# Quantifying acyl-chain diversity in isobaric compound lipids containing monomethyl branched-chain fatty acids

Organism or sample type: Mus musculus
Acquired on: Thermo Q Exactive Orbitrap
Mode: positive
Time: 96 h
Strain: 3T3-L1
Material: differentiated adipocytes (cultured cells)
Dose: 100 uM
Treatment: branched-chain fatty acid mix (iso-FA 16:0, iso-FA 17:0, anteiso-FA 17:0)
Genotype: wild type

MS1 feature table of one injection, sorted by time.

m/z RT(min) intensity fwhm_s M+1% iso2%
768.5530 1.61 3.0e5 2 49 -
848.7710 1.62 5.0e5 4 - -
822.7548 1.62 4.7e5 4 52 -
820.7394 1.62 4.5e5 2 57 -
732.5545 1.78 4.6e5 1 45 23
760.5858 1.78 4.6e5 1 46 -
732.5546 1.89 3.3e5 1 40 18
732.5546 1.92 2.8e6 2 45 21
760.5854 1.92 2.6e6 2 44 12
746.5703 1.92 1.3e6 2 44 15
758.5704 1.92 1.3e6 2 43 -
788.6166 1.92 6.3e5 2 47 12
774.6008 1.92 5.8e5 2 44 -
730.5394 1.92 5.8e5 2 41 -
786.6013 1.92 5.4e5 2 44 -
718.5395 1.92 5.2e5 2 46 -
782.5696 1.92 4.1e5 2 49 -
720.5540 1.92 3.3e5 2 44 -
732.5543 2.07 1.7e6 2 44 20
760.5851 2.07 1.6e6 2 45 12
746.5697 2.07 8.0e5 2 44 14
758.5700 2.07 7.4e5 2 45 -
730.5390 2.07 3.9e5 2 43 -
788.6164 2.07 3.7e5 2 47 -
774.6005 2.07 3.6e5 2 48 -
718.5391 2.07 3.5e5 2 46 -
786.6009 2.07 3.1e5 2 48 -
732.5543 2.13 8.2e5 1 44 21
760.5856 2.13 6.8e5 2 46 11
758.5701 2.13 3.5e5 1 44 -
746.5698 2.13 3.3e5 2 42 14
732.5543 2.20 1.0e6 2 42 19
760.5853 2.20 9.1e5 2 45 12
746.5698 2.20 4.4e5 2 47 13
758.5700 2.20 4.2e5 2 45 -
288.9218 2.35 5.6e5 7 5 -
226.9513 2.39 6.2e5 17 - -
760.5848 2.40 5.9e5 4 49 -
732.5535 2.40 5.8e5 4 43 22
283.1748 2.42 1.0e6 17 14 -
239.1487 2.44 1.4e6 17 - -
388.2537 2.44 1.1e6 17 17 -
476.3062 2.44 8.6e5 16 21 -
327.2009 2.44 5.6e5 16 12 -
504.3011 2.44 4.7e5 16 23 -
518.3532 2.44 4.2e5 15 - -
592.3537 2.44 3.6e5 16 - -
620.4214 2.44 3.6e5 15 - -
460.3112 2.44 3.2e5 16 24 -
474.3270 2.47 6.1e5 14 23 -
328.2325 2.47 5.3e5 15 - -
576.3950 2.47 4.8e5 14 - -
217.1043 2.47 3.3e5 15 - -
432.2800 2.49 1.0e6 17 21 -
344.2275 2.49 8.3e5 16 - -
430.3007 2.49 7.7e5 15 24 -
532.3688 2.49 7.1e5 14 - -
267.1799 2.49 6.7e5 15 - -
311.2060 2.49 6.2e5 14 18 -
372.2587 2.49 5.4e5 15 20 -
416.2851 2.49 4.5e5 16 - -
300.2013 2.49 4.5e5 16 12 -
342.2635 2.49 4.4e5 16 21 -
261.1306 2.49 3.9e5 15 - -
564.3588 2.49 3.7e5 16 - -
289.1617 2.49 3.5e5 13 - -
253.1643 2.49 3.2e5 15 - -
589.4022 2.49 3.0e5 14 - -
347.2300 2.50 1.2e6 14 20 -
481.3997 2.50 9.1e5 15 33 -
386.2744 2.50 8.2e5 15 19 -
241.2033 2.52 3.2e6 14 32 -
520.3326 2.52 5.6e5 16 24 -
342.2482 2.54 4.9e5 13 19 -
245.1356 2.54 4.5e5 11 - -
320.2944 2.59 8.4e5 16 - -
325.2269 2.59 8.3e5 15 23 -
353.1449 2.59 5.7e5 14 25 -
457.3238 2.59 3.1e5 6 39 -
444.3162 2.65 1.2e6 14 - -
281.1954 2.65 9.5e5 10 - -
488.3424 2.65 8.9e5 14 - -
710.1590 2.66 2.7e6 6 - -
559.3915 2.66 2.5e6 4 - -
712.4933 2.66 2.4e6 4 69 -
683.4724 2.66 2.2e6 4 54 -
676.1371 2.66 2.2e6 6 108 -
909.6284 2.66 2.2e6 8 61 -
610.4252 2.66 2.2e6 5 57 -
458.3314 2.66 2.1e6 5 - -
690.9821 2.66 1.9e6 3 59 -
560.3995 2.66 1.9e6 5 - -
654.4515 2.66 1.9e6 3 - -
706.4933 2.66 1.8e6 5 - -
612.7612 2.66 1.7e6 5 - -
661.9614 2.66 1.7e6 4 107 -
604.4256 2.66 1.7e6 4 - -
502.3575 2.66 1.7e6 6 - -
710.4921 2.66 1.7e6 6 - -
613.4283 2.66 1.6e6 5 - -
603.4185 2.66 1.6e6 4 - -
400.2898 2.66 1.6e6 6 - -
581.4048 2.66 1.5e6 4 - -
661.7935 2.66 1.5e6 4 - -
578.4034 2.66 1.5e6 3 74 -
537.3785 2.66 1.4e6 5 75 -
648.4522 2.66 1.4e6 3 56 -
339.2370 2.66 1.3e6 6 - -
756.5200 2.66 1.3e6 3 69 -
750.5197 2.66 1.3e6 4 - -
587.9103 2.66 1.3e6 4 - -
735.0086 2.66 1.2e6 3 - -
679.4695 2.66 1.2e6 4 - -
628.1875 2.66 1.2e6 3 - -
727.4978 2.66 1.2e6 3 - -
632.9409 2.66 1.2e6 3 - -
593.4158 2.66 1.2e6 6 - -
530.3713 2.66 1.2e6 3 - -
546.3841 2.66 1.1e6 12 - -
508.3576 2.66 1.1e6 3 - -
639.1941 2.66 1.1e6 3 - -
486.3443 2.66 1.1e6 3 - -
859.0964 2.66 1.0e6 7 - -
325.1588 2.66 9.8e5 3 - -
808.0556 2.66 9.7e5 3 132 -
829.5697 2.66 9.4e5 3 - -
552.3838 2.66 9.3e5 3 - -
881.1078 2.66 8.0e5 6 - -
665.7994 2.67 3.6e6 8 105 -
699.8213 2.67 3.6e6 7 123 -
646.7837 2.67 3.0e6 5 - -
668.4671 2.67 3.0e6 5 56 -
631.7771 2.67 2.9e6 8 88 -
595.4201 2.67 2.9e6 5 44 -
346.2520 2.67 2.7e6 5 - -
639.4462 2.67 2.5e6 5 58 -
566.3992 2.67 2.3e6 5 - -
843.5833 2.67 2.2e6 5 80 -
544.3870 2.67 2.0e6 8 - -
814.5617 2.67 2.0e6 3 68 -
967.6664 2.67 2.0e6 6 85 -
568.3997 2.67 2.0e6 4 74 -
597.7502 2.67 2.0e6 3 85 -
888.1114 2.67 1.7e6 4 - -
821.8994 2.67 1.7e6 5 81 -
916.6309 2.67 1.7e6 4 108 -
583.0754 2.67 1.7e6 4 115 -
831.2404 2.67 1.7e6 6 105 -
515.3651 2.67 1.7e6 6 - -
606.1748 2.67 1.6e6 3 - -
785.5420 2.67 1.6e6 4 - -
850.9190 2.67 1.6e6 7 91 -
647.1179 2.67 1.5e6 4 102 -
591.4141 2.67 1.5e6 10 - -
635.4423 2.67 1.5e6 5 - -
617.7663 2.67 1.5e6 6 - -
866.0981 2.67 1.5e6 5 111 -
657.4557 2.67 1.5e6 3 - -
516.3731 2.67 1.4e6 8 - -
764.0292 2.67 1.4e6 3 135 -
414.3053 2.67 1.4e6 10 - -
835.9115 2.67 1.4e6 5 133 -
602.6704 2.67 1.4e6 3 - -
564.0622 2.67 1.3e6 3 - -
617.9351 2.67 1.3e6 4 114 -
580.6567 2.67 1.3e6 3 - -
613.6764 2.67 1.3e6 3 - -
591.6635 2.67 1.3e6 4 - -
837.0772 2.67 1.2e6 4 - -
865.2620 2.67 1.2e6 5 240 -
588.1604 2.67 1.2e6 3 - -
605.9231 2.67 1.2e6 3 - -
1040.7193 2.67 1.1e6 9 - -
653.7040 2.67 1.1e6 3 - -
475.1566 2.67 1.1e6 6 - -
620.9330 2.67 1.1e6 5 - -
566.1469 2.67 1.1e6 3 - -
569.4000 2.67 1.1e6 9 - -
414.2690 2.67 1.1e6 28 - -
840.5822 2.67 1.1e6 4 135 -
910.1280 2.67 1.1e6 9 124 -
565.8960 2.67 1.1e6 4 - -
631.9384 2.67 1.0e6 3 - -
534.3769 2.67 1.0e6 4 - -
880.2709 2.67 9.9e5 3 200 -
1091.7487 2.67 9.8e5 5 - -
621.7694 2.69 3.4e6 5 116 -
651.1233 2.69 3.3e6 8 96 -
738.5126 2.69 3.2e6 5 138 -
757.8601 2.69 3.0e6 5 125 -
923.6371 2.69 3.0e6 4 69 -
753.1890 2.69 2.9e6 5 119 -
617.0976 2.69 2.8e6 4 - -
697.4878 2.69 2.7e6 7 69 -
872.6047 2.69 2.7e6 5 92 -
733.8440 2.69 2.7e6 8 142 -
772.5362 2.69 2.6e6 7 117 -
894.6221 2.69 2.6e6 10 74 -
806.8922 2.69 2.5e6 4 86 -
770.5352 2.69 2.4e6 5 88 -
